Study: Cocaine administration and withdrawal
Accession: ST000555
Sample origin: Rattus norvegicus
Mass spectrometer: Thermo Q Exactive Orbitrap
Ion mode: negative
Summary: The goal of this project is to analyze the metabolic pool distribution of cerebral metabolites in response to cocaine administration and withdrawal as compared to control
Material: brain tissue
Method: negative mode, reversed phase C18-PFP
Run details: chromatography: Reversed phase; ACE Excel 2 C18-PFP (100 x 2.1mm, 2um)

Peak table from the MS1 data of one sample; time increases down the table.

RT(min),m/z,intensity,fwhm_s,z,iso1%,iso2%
5.76,440.8,5.9e3,9,-,-,-
5.77,375.1,3.5e4,2,1,23,-
5.77,407.1,3.2e4,3,1,30,-
5.77,915.2,2.2e4,14,-,-,-
5.77,924.3,1.7e4,3,1,67,-
5.77,685.7,1.6e4,2,-,-,-
5.77,927.6,1.5e4,4,-,-,-
5.77,686.6,1.3e4,4,-,-,-
5.77,920.2,9.3e3,3,-,-,-
5.77,373.2,8.9e3,5,-,-,-
5.77,554.3,8.0e3,2,-,-,-
5.77,436.7,6.7e3,5,-,-,-
5.77,782.8,5.9e3,6,-,-,-
5.77,934.7,5.8e3,5,-,-,-
5.77,316.3,2.6e4,3,-,-,-
5.77,965.8,1.9e4,4,1,50,-
5.77,662.8,1.8e4,5,-,-,-
5.77,643.5,1.7e4,4,-,-,-
5.77,827.0,1.6e4,2,-,-,-
5.77,406.5,1.5e4,5,-,-,-
5.77,421.3,1.5e4,4,1,40,-
5.77,884.3,1.3e4,8,-,-,-
5.77,239.2,1.3e4,3,-,-,-
5.77,727.7,1.2e4,3,-,-,-
5.77,838.4,1.1e4,3,-,-,-
5.77,984.3,1.1e4,3,-,-,-
5.77,909.3,1.1e4,2,-,-,-
5.77,492.4,1.1e4,3,-,-,-
5.77,968.9,8.5e3,5,-,-,-
5.77,493.5,8.1e3,14,1,52,-
5.77,844.4,7.3e3,3,-,-,-
5.77,601.6,7.2e3,4,-,-,-
5.77,434.5,7.1e3,12,-,-,-
5.77,250.8,6.9e3,13,-,-,-
5.77,800.8,6.8e3,5,-,-,-
5.77,745.4,6.6e3,3,-,-,-
5.77,756.4,6.4e3,4,-,-,-
5.77,818.1,6.4e3,3,-,-,-
5.77,598.5,6.2e3,3,-,-,-
5.77,814.8,6.0e3,3,-,-,-
5.77,137.1,5.9e3,17,-,-,-
5.77,989.1,5.9e3,3,-,-,-
5.78,418.5,3.1e4,3,-,-,-
5.78,895.8,2.1e4,2,-,-,-
5.78,501.4,1.7e4,6,1,49,-
5.78,926.2,1.1e4,8,-,-,-
5.78,742.4,8.5e3,8,-,-,-
5.78,998.8,8.4e3,13,-,-,-
5.78,653.1,8.1e3,5,-,-,-
5.78,869.6,7.9e3,3,-,-,-
5.78,308.4,6.3e3,6,-,-,-
5.78,996.1,6.1e3,4,-,-,-
5.78,781.6,5.7e3,3,-,-,-
5.78,757.6,5.5e3,2,-,-,-
5.78,677.9,5.3e3,2,-,-,-
5.79,954.1,2.3e4,3,-,-,-
5.79,985.5,1.5e4,5,-,-,-
5.79,930.3,1.1e4,10,-,-,-
5.79,838.7,9.1e3,6,-,-,-
5.79,983.3,8.9e3,7,-,-,-
5.79,323.4,8.9e3,6,-,-,-
5.79,357.1,8.5e3,5,-,-,-
5.79,825.7,7.6e3,3,-,-,-
5.79,619.8,6.7e3,5,-,-,-
5.79,282.6,2.0e4,3,-,-,-
5.79,882.5,1.7e4,13,-,-,-
5.79,919.1,1.7e4,13,-,-,-
5.79,944.9,1.5e4,2,1,82,-
5.79,690.7,1.4e4,4,-,-,-
5.79,942.4,1.2e4,4,-,-,-
5.79,644.7,1.2e4,3,-,-,-
5.79,786.0,9.3e3,3,-,-,-
5.79,229.0,8.5e3,6,-,-,-
5.79,854.0,7.5e3,2,-,-,-
5.79,381.3,5.7e3,8,-,-,-
5.80,899.2,2.6e4,14,-,-,-
5.80,936.1,1.6e4,5,-,-,-
5.80,973.8,1.2e4,3,1,43,-
5.80,947.6,1.2e4,4,-,-,-
5.80,988.0,9.6e3,3,-,-,-
5.80,820.5,9.1e3,7,1,59,-
5.80,606.8,8.7e3,2,-,-,-
5.80,940.3,8.0e3,5,1,76,-
5.80,803.4,7.3e3,5,-,-,-
5.80,775.4,6.1e3,3,-,-,-
5.80,990.6,6.0e3,4,-,-,-
5.81,980.4,2.6e4,7,-,-,-
5.81,857.5,2.6e4,8,-,-,-
5.81,955.3,1.9e4,4,-,-,-
5.81,932.3,1.6e4,3,-,-,-
5.81,519.6,1.3e4,3,-,-,-
5.81,706.5,9.0e3,5,-,-,-
5.81,906.3,8.8e3,6,-,-,-
5.81,705.6,8.2e3,2,-,-,-
5.81,448.6,5.5e3,5,-,-,-
5.81,197.1,5.3e3,10,-,-,-
5.82,291.3,3.0e4,2,1,32,-
5.82,960.4,1.7e4,6,1,51,-
5.82,827.5,1.5e4,4,-,-,-
5.82,227.2,1.4e4,7,-,-,-
